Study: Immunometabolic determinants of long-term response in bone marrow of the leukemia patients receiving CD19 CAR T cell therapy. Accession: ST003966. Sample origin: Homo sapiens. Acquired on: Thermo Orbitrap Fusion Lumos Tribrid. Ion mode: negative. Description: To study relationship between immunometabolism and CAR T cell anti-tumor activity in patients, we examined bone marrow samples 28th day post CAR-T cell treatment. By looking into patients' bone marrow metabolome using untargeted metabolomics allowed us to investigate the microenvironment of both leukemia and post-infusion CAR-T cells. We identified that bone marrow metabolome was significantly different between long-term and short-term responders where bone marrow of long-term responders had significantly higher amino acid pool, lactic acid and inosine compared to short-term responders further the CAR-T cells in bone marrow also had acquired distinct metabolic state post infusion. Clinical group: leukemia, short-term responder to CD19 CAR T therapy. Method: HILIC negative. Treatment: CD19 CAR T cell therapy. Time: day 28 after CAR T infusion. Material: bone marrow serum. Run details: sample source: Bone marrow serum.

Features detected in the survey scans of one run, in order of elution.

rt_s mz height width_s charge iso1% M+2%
80 545.4217 1.0e6 5 1 39 -
80 579.4992 6.9e5 4 1 37 -
80 461.3643 6.3e5 3 1 31 -
80 408.0488 6.3e5 4 - - -
80 134.0610 5.8e5 4 - - -
80 471.3484 4.5e5 6 1 38 -
80 407.3171 4.3e5 6 - - -
80 469.3538 3.9e5 4 - - -
80 113.9889 3.8e5 235 - - -
80 551.4681 3.6e5 7 1 45 -
80 305.2157 3.5e5 14 - - -
80 207.0121 3.3e5 3 - - -
80 277.1836 3.3e5 14 - - -
80 116.9310 2.7e5 11 - - -
80 569.4778 2.5e5 5 - - -
80 330.0324 1.8e5 5 - - -
80 224.0681 1.6e5 2 - - -
80 158.9429 1.4e5 9 - - -
80 251.0960 1.3e5 9 - - -
80 226.0677 1.1e5 2 - - -
80 138.0561 1.1e5 6 - - -
81 417.3015 1.3e6 4 1 33 -
81 577.4840 1.2e6 6 1 37 -
81 515.3746 9.7e5 5 1 45 -
81 405.3015 6.4e5 7 - - -
81 403.3585 4.6e5 3 - - -
81 178.2960 4.0e5 4 - - -
81 479.3744 3.6e5 4 1 28 -
81 508.3284 3.3e5 4 - - -
81 73.5151 2.8e5 3 - - -
81 475.3430 2.1e5 3 - - -
81 92.0506 1.9e5 3 - - -
81 401.3429 1.9e5 3 - - -
81 381.3011 1.8e5 3 - - -
81 73.5139 1.8e5 3 - - -
81 160.9115 1.5e5 76 - - -
81 424.1985 1.4e5 10 - - -
81 150.0561 1.3e5 8 - - -
81 453.3591 1.1e6 4 1 27 -
81 451.3434 1.0e6 6 1 30 -
81 393.3013 1.0e6 5 1 25 -
81 574.4566 7.6e5 6 - - -
81 388.2532 5.7e5 2 - - -
81 425.3279 5.4e5 7 1 31 -
81 249.0075 4.9e5 4 - - -
81 291.2000 4.1e5 14 - - -
81 455.3385 3.6e5 3 - - -
81 178.2981 2.8e5 9 - - -
81 477.3587 2.6e5 6 - - -
81 347.2960 2.6e5 3 - - -
81 543.4057 1.7e5 4 - - -
81 158.9118 1.7e5 21 - - -
81 95.9523 1.5e5 9 - - -
81 453.2324 1.5e5 5 - - -
81 388.1883 1.1e5 3 - - -
81 355.1109 1.0e5 3 - - -
82 567.4633 1.4e6 4 1 36 -
82 429.3015 1.3e6 5 1 34 -
82 565.4477 9.0e5 5 1 39 -
82 589.4480 5.0e5 7 1 36 -
82 487.3431 4.2e5 7 - - -
82 531.3707 4.1e5 7 - - -
82 411.3120 3.6e5 7 1 41 -
82 563.4320 3.0e5 6 1 35 -
82 403.2858 2.2e5 6 - - -
82 369.3012 1.9e5 7 - - -
82 160.9375 1.8e5 20 - - -
82 79.9573 1.7e5 16 - - -
82 638.4647 1.3e5 5 - - -
82 587.4333 1.1e5 3 - - -
82 441.3222 1.0e5 3 - - -
82 389.2700 1.2e6 4 1 28 -
82 479.3382 9.4e5 9 1 32 -
82 449.3277 7.6e5 8 1 28 -
82 523.4366 7.2e5 7 1 37 -
82 526.3390 7.1e5 4 1 27 -
82 533.3851 7.0e5 8 1 33 -
82 656.4753 6.7e5 3 1 42 -
82 528.3545 5.9e5 5 1 38 -
82 409.2964 5.6e5 6 1 31 -
82 530.3702 5.5e5 4 - - -
82 220.1469 4.9e5 5 - - -
82 658.4908 4.0e5 6 1 59 -
82 362.2374 3.7e5 2 - - -
82 295.1552 3.5e5 3 - - -
82 500.3235 3.4e5 3 1 34 -
82 459.3121 3.2e5 6 1 34 -
82 428.2656 2.9e5 2 - - -
82 654.4599 2.9e5 3 - - -
82 582.4022 2.8e5 3 - - -
82 556.3856 2.7e5 4 - - -
82 423.3122 2.6e5 8 - - -
82 454.2816 2.5e5 5 - - -
82 607.4588 2.0e5 8 - - -
82 636.4494 1.9e5 5 - - -
82 630.4594 1.8e5 2 - - -
82 407.1693 1.8e5 3 - - -
82 525.4523 1.8e5 2 - - -
82 584.4170 1.7e5 6 - - -
82 495.3700 1.6e5 10 - - -
